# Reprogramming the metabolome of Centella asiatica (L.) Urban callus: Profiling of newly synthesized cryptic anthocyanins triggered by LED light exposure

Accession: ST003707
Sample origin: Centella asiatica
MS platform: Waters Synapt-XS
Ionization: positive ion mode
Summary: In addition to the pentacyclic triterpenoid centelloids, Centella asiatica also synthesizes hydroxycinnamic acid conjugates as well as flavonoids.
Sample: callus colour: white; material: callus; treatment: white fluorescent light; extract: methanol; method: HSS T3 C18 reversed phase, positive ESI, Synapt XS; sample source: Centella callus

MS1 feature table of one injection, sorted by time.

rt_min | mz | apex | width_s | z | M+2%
18.04 | 354.317 | 5.3e2 | 8 | - | -
18.04 | 264.981 | 3.4e2 | 4 | - | -
18.04 | 280.123 | 2.6e2 | 3 | - | -
18.07 | 264.978 | 3.2e2 | 3 | - | -
18.07 | 174.144 | 2.2e2 | 9 | - | -
18.08 | 224.148 | 2.2e2 | 2 | - | -
18.10 | 187.143 | 3.9e2 | 13 | - | -
18.11 | 171.164 | 4.0e2 | 19 | - | -
18.11 | 496.907 | 2.6e2 | 3 | - | -
18.12 | 158.111 | 2.1e2 | 6 | - | -
18.12 | 279.181 | 3.2e2 | 2 | - | -
18.13 | 281.955 | 4.5e2 | 2 | - | -
18.13 | 322.986 | 3.7e2 | 1 | - | -
18.13 | 303.940 | 2.8e2 | 2 | - | -
18.13 | 360.935 | 2.0e2 | 3 | - | -
18.13 | 257.955 | 5.1e2 | 2 | - | -
18.13 | 299.969 | 1.9e2 | 1 | - | -
18.13 | 360.942 | 3.0e2 | 2 | - | -
18.13 | 387.975 | 2.4e2 | 2 | - | -
18.14 | 359.275 | 2.1e2 | 6 | - | -
18.15 | 191.010 | 2.2e2 | 1 | - | -
18.17 | 174.143 | 2.3e2 | 3 | - | -
18.18 | 199.199 | 1.9e2 | 5 | - | -
18.19 | 354.314 | 2.8e2 | 6 | - | -
18.20 | 167.028 | 2.0e2 | 3 | - | -
18.22 | 183.000 | 1.9e2 | 3 | - | -
18.23 | 280.124 | 2.4e2 | 4 | - | -
18.24 | 280.121 | 2.2e2 | 4 | - | -
18.25 | 354.313 | 2.9e2 | 4 | - | -
18.25 | 223.949 | 2.8e2 | 2 | - | -
18.25 | 158.111 | 2.0e2 | 6 | - | -
18.26 | 264.978 | 3.4e2 | 3 | - | -
18.29 | 191.008 | 3.8e2 | 5 | - | -
18.29 | 187.144 | 2.7e2 | 9 | - | -
18.30 | 354.310 | 2.6e2 | 1 | - | -
18.30 | 199.048 | 2.6e2 | 16 | - | -
18.33 | 354.318 | 2.7e2 | 3 | - | -
18.35 | 264.980 | 2.3e2 | 6 | - | -
18.35 | 199.197 | 1.9e2 | 9 | - | -
18.37 | 280.122 | 2.7e2 | 15 | - | -
18.38 | 171.166 | 2.5e2 | 4 | - | -
18.40 | 163.012 | 2.3e2 | 7 | - | -
18.40 | 223.950 | 1.9e2 | 3 | - | -
18.41 | 174.144 | 2.4e2 | 7 | - | -
18.44 | 191.010 | 5.5e2 | 19 | - | -
18.44 | 158.017 | 3.5e2 | 30 | - | -
18.47 | 187.145 | 2.0e2 | 9 | - | -
18.49 | 171.164 | 3.0e2 | 11 | - | -
18.55 | 279.184 | 2.0e2 | 8 | - | -
18.58 | 354.318 | 2.0e2 | 5 | - | -
18.58 | 183.002 | 2.0e2 | 10 | - | -
18.60 | 354.311 | 2.3e2 | 3 | - | -
18.62 | 187.143 | 2.1e2 | 2 | - | -
18.62 | 280.124 | 1.9e2 | 4 | - | -
18.65 | 158.015 | 2.5e2 | 3 | - | -
18.65 | 185.003 | 2.2e2 | 5 | - | -
18.65 | 280.120 | 2.2e2 | 5 | - | -
18.67 | 171.164 | 2.5e2 | 8 | - | -
18.70 | 158.975 | 5.9e2 | 51 | - | -
18.70 | 187.141 | 2.0e2 | 4 | - | -
18.72 | 280.121 | 2.1e2 | 3 | - | -
18.74 | 191.009 | 2.3e2 | 4 | - | -
18.75 | 183.001 | 2.2e2 | 3 | - | -
18.76 | 187.144 | 2.3e2 | 13 | - | -
18.76 | 171.160 | 1.9e2 | 2 | - | -
18.77 | 280.121 | 2.6e2 | 2 | - | -
18.79 | 158.019 | 2.6e2 | 3 | - | -
18.80 | 185.001 | 2.0e2 | 4 | - | -
18.80 | 354.317 | 2.0e2 | 3 | - | -
18.80 | 158.016 | 2.3e2 | 21 | - | -
18.81 | 183.001 | 2.4e2 | 6 | - | -
18.81 | 280.126 | 2.2e2 | 3 | - | -
18.82 | 191.013 | 2.0e2 | 3 | - | -
18.83 | 200.006 | 3.3e2 | 17 | - | -
18.84 | 185.001 | 2.5e2 | 3 | - | -
18.91 | 185.000 | 2.3e2 | 3 | - | -
18.93 | 224.148 | 1.9e2 | 7 | - | -
18.94 | 191.009 | 2.1e2 | 3 | - | -
18.95 | 183.001 | 3.0e2 | 6 | - | -
18.96 | 185.003 | 2.2e2 | 3 | - | -
18.99 | 185.000 | 2.0e2 | 3 | - | -
18.99 | 187.141 | 2.0e2 | 2 | - | -
19.02 | 187.143 | 1.9e2 | 10 | - | -
19.06 | 280.119 | 2.6e2 | 7 | - | -
19.10 | 171.165 | 2.8e2 | 6 | - | -
19.11 | 183.003 | 2.0e2 | 4 | - | -
19.13 | 185.002 | 2.6e2 | 17 | - | -
19.15 | 200.007 | 2.5e2 | 12 | - | -
19.16 | 279.181 | 2.2e2 | 3 | - | -
19.17 | 224.149 | 2.3e2 | 8 | - | -
19.20 | 280.123 | 3.1e2 | 4 | - | -
19.21 | 171.164 | 2.3e2 | 6 | - | -
19.26 | 171.166 | 2.4e2 | 2 | - | -
19.27 | 280.117 | 2.0e2 | 4 | - | -
19.28 | 200.004 | 2.0e2 | 4 | - | -
19.28 | 171.163 | 2.2e2 | 2 | - | -
19.30 | 200.004 | 2.3e2 | 2 | - | -
19.32 | 185.002 | 2.9e2 | 3 | - | -
19.34 | 186.972 | 2.5e2 | 2 | - | -
19.35 | 280.121 | 2.6e2 | 8 | - | -
19.38 | 185.003 | 2.3e2 | 3 | - | -
19.38 | 187.142 | 2.2e2 | 14 | - | -
19.39 | 279.182 | 2.0e2 | 2 | - | -
19.42 | 171.165 | 3.0e2 | 9 | - | -
19.45 | 280.122 | 2.6e2 | 5 | - | -
19.48 | 200.006 | 2.3e2 | 14 | - | -
19.49 | 186.972 | 2.0e2 | 3 | - | -
19.49 | 185.000 | 3.0e2 | 8 | - | -
19.49 | 187.143 | 2.1e2 | 7 | - | -
19.54 | 280.120 | 2.8e2 | 4 | - | -
19.55 | 185.004 | 2.4e2 | 6 | - | -
19.55 | 171.166 | 1.9e2 | 2 | - | -
19.64 | 224.149 | 2.7e2 | 1 | - | -
19.64 | 171.163 | 2.4e2 | 5 | - | -
19.67 | 171.166 | 2.4e2 | 1 | - | -
19.68 | 200.005 | 2.1e2 | 6 | - | -
19.70 | 280.123 | 2.2e2 | 1 | - | -
19.76 | 176.988 | 2.0e2 | 8 | - | -
19.76 | 187.141 | 2.0e2 | 3 | - | -
19.80 | 200.007 | 1.9e2 | 3 | - | -
19.81 | 280.120 | 2.3e2 | 5 | - | -
19.86 | 224.150 | 2.3e2 | 3 | - | -
19.89 | 171.163 | 2.3e2 | 4 | - | -
19.89 | 280.122 | 2.1e2 | 1 | - | -
19.92 | 280.119 | 2.3e2 | 3 | - | -
19.96 | 280.127 | 2.1e2 | 1 | - | -
